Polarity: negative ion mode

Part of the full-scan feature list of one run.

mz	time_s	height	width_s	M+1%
532.986	270	1.8e2	6	16
578.994	270	9.3e1	6	-
158.893	274	3.2e1	28	-
248.939	274	2.5e1	5	-
164.897	275	3.0e1	14	-
565.193	278	5.6e2	3	30
409.101	278	2.5e1	6	-
609.141	279	4.6e1	11	-
665.087	279	4.5e1	9	-
521.203	280	8.0e2	4	-
329.140	280	3.7e2	4	-
359.149	280	1.9e2	3	-
667.096	280	6.0e1	5	39
623.126	280	5.4e1	7	-
661.085	280	3.6e1	9	-
146.898	280	2.7e1	34	-
315.033	281	2.9e1	6	-
723.052	281	2.7e1	7	-
371.033	282	1.4e2	4	-
495.247	282	9.1e1	9	-
663.081	282	2.8e1	6	-
519.193	283	4.4e2	5	30
357.135	283	2.0e2	3	-
327.125	283	1.0e2	3	-
341.103	283	9.3e1	4	-
556.263	283	6.8e1	6	-
389.123	284	6.0e1	15	-
193.052	284	3.8e1	7	-
492.101	284	2.7e1	9	-
463.148	285	3.5e2	3	-
681.067	286	4.2e1	6	-
159.895	288	4.9e1	80	-
595.172	289	4.0e1	9	-
593.152	290	8.7e2	5	30
649.068	290	4.3e1	7	-
613.121	291	1.2e2	7	-
164.895	291	3.8e1	162	-
547.147	293	8.1e2	3	26
517.136	293	1.0e2	6	-
546.140	293	5.4e1	4	-
603.064	293	4.9e1	4	-
507.143	293	4.5e1	8	-
439.136	293	4.5e1	10	-
479.103	293	4.4e1	8	-
664.966	293	4.2e1	5	-
673.011	293	4.1e1	9	-
122.968	293	4.0e1	12	-
545.130	294	7.2e1	6	-
467.217	296	1.8e2	3	-
689.163	296	2.3e1	4	-
478.088	297	2.6e2	4	-
857.252	298	2.1e3	5	44
913.175	298	1.5e2	4	-
915.167	298	7.9e1	6	-
911.169	298	2.9e1	5	-
494.081	299	9.2e2	6	-
981.262	299	8.3e1	6	-
647.081	299	4.3e1	6	-
495.083	300	9.9e2	3	-
496.082	300	7.0e2	3	-
550.003	300	1.2e2	3	-
447.093	302	7.4e2	3	-
158.893	302	3.3e1	53	-
161.894	303	3.8e1	93	-
519.189	304	3.2e2	4	-
339.125	304	1.8e2	3	-
621.114	304	8.2e1	5	-
487.184	308	2.2e2	3	-
547.148	308	1.3e2	5	-
457.174	308	1.2e2	4	-
545.135	308	4.3e1	6	-
389.126	308	3.6e1	6	-
509.267	310	8.3e1	6	-
156.895	310	4.6e1	74	-
775.249	312	8.3e1	5	-
981.116	315	3.2e2	3	-
463.093	316	2.1e3	4	-
478.091	316	7.4e2	4	20
465.099	316	4.7e2	4	-
520.012	316	1.4e2	4	-
561.012	316	1.2e2	4	-
566.020	316	9.2e1	4	-
591.977	316	7.1e1	4	-
585.980	316	6.4e1	3	-
519.015	316	4.5e1	4	-
965.280	317	7.3e1	9	56
494.106	317	2.2e1	8	-
713.248	323	2.5e2	3	35
146.902	323	2.4e1	20	-
487.164	325	3.2e2	4	-
726.213	327	3.0e2	5	27
533.169	327	1.5e2	5	30
783.118	327	4.0e1	6	-
782.138	327	3.2e1	5	-
146.897	331	2.7e1	35	-
451.072	334	3.8e2	4	22
487.163	336	2.4e2	4	-
589.159	338	1.7e2	3	-
451.071	339	2.3e2	4	-
492.101	343	2.4e3	4	26
508.100	343	6.9e2	4	24
475.125	344	5.3e1	4	-
383.215	346	7.8e1	10	-
383.206	347	4.5e1	10	-
156.897	354	3.7e1	53	-
159.894	355	4.7e1	22	-
478.102	359	4.4e3	5	-
476.633	359	3.1e3	5	-
953.228	359	9.8e2	4	-
1009.150	359	8.8e2	5	40
1489.267	359	7.6e2	4	-
480.114	359	4.9e2	4	-
1006.141	359	4.3e2	4	48
603.994	359	3.3e2	5	29
1492.266	359	2.5e2	3	-
1013.140	359	2.4e2	3	-
975.209	359	2.2e2	3	-
600.990	359	2.1e2	5	-
602.993	359	2.1e2	4	-
534.031	359	1.6e2	6	-
600.001	359	1.5e2	6	-
873.277	359	1.2e2	6	-
1504.269	359	7.2e1	4	-
576.034	359	6.9e1	5	-
508.091	359	6.5e1	6	-
479.009	359	6.0e1	6	-
681.954	359	5.5e1	5	-
428.111	359	5.4e1	4	-
1106.097	359	4.5e1	3	-
521.025	359	4.2e1	4	-
992.194	359	3.7e1	4	-
617.994	359	3.6e1	7	-
573.031	359	2.8e1	7	-
621.000	359	2.5e1	6	-
200.893	359	2.3e1	11	-
492.107	360	9.4e2	7	24
601.997	360	2.5e2	5	-
1059.128	360	1.2e2	4	37
529.027	360	3.4e1	6	-
547.040	360	2.8e1	6	-
680.959	361	2.5e1	6	-
819.226	362	3.0e1	6	-
891.313	365	2.9e1	5	-
144.895	366	2.7e1	10	-
789.262	369	6.0e2	5	38
847.177	369	7.3e1	5	-
846.184	369	5.4e1	6	-
935.155	369	4.4e1	5	-
551.179	370	5.2e2	6	29
389.126	370	1.1e2	6	-
491.154	370	9.1e1	6	-
888.181	370	3.9e1	8	-
160.893	373	4.6e1	94	-
146.898	378	2.8e1	8	-
437.240	380	6.6e1	5	31
483.240	380	2.3e1	6	-
159.895	384	4.2e1	8	-
156.895	386	3.7e1	64	-
437.240	388	6.1e1	6	-
789.263	391	2.5e2	7	-
791.270	391	4.2e1	8	-
144.898	391	2.4e1	11	-
551.181	392	2.8e1	7	-
158.893	396	3.1e1	37	-
159.894	398	4.4e1	82	-
156.895	401	3.7e1	64	-
506.122	403	5.8e1	7	-
579.157	407	3.4e1	6	-
144.896	409	2.7e1	28	-
579.163	410	6.3e1	7	-
479.251	411	6.1e2	12	29
444.139	411	1.3e2	6	23
623.168	411	3.7e1	6	-
437.237	412	6.3e1	10	-
407.087	415	5.6e1	8	-
158.894	418	2.9e1	19	-
824.553	418	2.4e1	14	-
393.105	432	5.4e1	8	-
521.266	436	2.8e1	7	-
566.298	436	2.6e1	11	-
395.104	437	2.3e1	14	-
393.108	439	6.1e1	19	-
156.896	439	3.4e1	27	-
477.101	439	2.8e1	11	-
565.289	440	1.2e2	9	-
521.255	444	2.9e1	8	-
521.268	445	2.4e1	9	-
493.267	446	8.4e1	12	25
162.894	450	7.1e1	128	-
458.157	451	2.6e1	12	-
493.268	455	5.7e1	13	-
158.893	461	3.5e1	39	-
160.895	463	4.1e1	8	-
156.895	464	3.5e1	125	-
161.893	466	3.8e1	48	-
115.921	466	2.3e1	22	-
146.900	471	2.8e1	53	-
158.890	474	2.3e1	10	-
159.896	476	3.5e1	14	-
160.893	497	4.7e1	44	-
